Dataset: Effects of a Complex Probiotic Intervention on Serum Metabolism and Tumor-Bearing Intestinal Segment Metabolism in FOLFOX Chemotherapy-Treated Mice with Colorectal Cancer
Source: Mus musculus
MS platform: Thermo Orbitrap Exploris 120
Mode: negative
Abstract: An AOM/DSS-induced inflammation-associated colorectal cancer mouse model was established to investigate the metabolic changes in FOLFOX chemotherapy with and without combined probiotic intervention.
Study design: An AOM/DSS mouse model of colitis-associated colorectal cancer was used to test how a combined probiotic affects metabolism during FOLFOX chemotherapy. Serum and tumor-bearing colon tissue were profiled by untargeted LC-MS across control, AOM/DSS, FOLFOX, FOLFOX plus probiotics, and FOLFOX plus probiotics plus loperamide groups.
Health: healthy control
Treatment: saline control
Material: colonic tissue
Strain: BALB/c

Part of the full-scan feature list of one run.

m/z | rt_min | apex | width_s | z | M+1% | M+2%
404.103 | 3.78 | 1.5e5 | 5 | - | - | -
394.027 | 3.78 | 1.4e5 | 5 | - | - | -
493.081 | 3.78 | 1.4e5 | 5 | - | - | -
381.030 | 3.78 | 1.4e5 | 5 | - | - | -
171.006 | 3.79 | 9.4e5 | 3 | - | - | -
332.033 | 3.79 | 3.0e5 | 4 | - | - | -
247.093 | 3.79 | 2.8e5 | 3 | - | - | -
413.045 | 3.79 | 2.3e5 | 4 | - | - | -
338.047 | 3.79 | 1.9e5 | 4 | - | - | -
217.082 | 3.79 | 1.6e5 | 2 | - | - | -
253.004 | 3.79 | 1.5e5 | 3 | - | - | -
414.035 | 3.79 | 1.3e5 | 5 | - | - | -
301.064 | 3.80 | 8.7e5 | 3 | 1 | 10 | -
369.066 | 3.80 | 7.0e5 | 3 | - | - | -
388.108 | 3.80 | 6.9e5 | 3 | - | - | -
380.060 | 3.80 | 6.5e5 | 3 | - | - | -
307.078 | 3.80 | 5.4e5 | 5 | - | - | -
270.001 | 3.80 | 5.1e5 | 3 | - | - | -
402.041 | 3.80 | 3.5e5 | 3 | - | - | -
391.049 | 3.80 | 2.8e5 | 4 | - | - | -
323.045 | 3.81 | 3.3e5 | 4 | - | - | -
71.014 | 3.81 | 3.2e5 | 12 | - | - | -
325.113 | 3.81 | 2.8e5 | 3 | - | - | -
203.030 | 3.81 | 2.4e5 | 3 | - | - | -
345.030 | 3.81 | 2.1e5 | 7 | - | - | -
329.060 | 3.81 | 2.0e5 | 5 | - | - | -
389.131 | 3.81 | 1.9e5 | 5 | - | - | -
288.011 | 3.81 | 1.8e5 | 3 | - | - | -
351.042 | 3.81 | 1.7e5 | 3 | - | - | -
214.995 | 3.82 | 1.8e6 | 3 | - | - | -
287.049 | 3.82 | 1.5e6 | 5 | 1 | 10 | -
217.007 | 3.82 | 1.4e6 | 6 | 1 | 5 | -
236.014 | 3.82 | 1.3e6 | 6 | 1 | 7 | -
273.037 | 3.82 | 1.1e6 | 3 | - | - | -
382.099 | 3.82 | 5.2e5 | 3 | - | - | -
251.988 | 3.82 | 4.7e5 | 7 | - | - | -
309.030 | 3.82 | 4.4e5 | 4 | - | - | -
218.967 | 3.82 | 4.0e5 | 3 | - | - | -
288.032 | 3.82 | 3.3e5 | 4 | - | - | -
331.013 | 3.82 | 3.1e5 | 4 | - | - | -
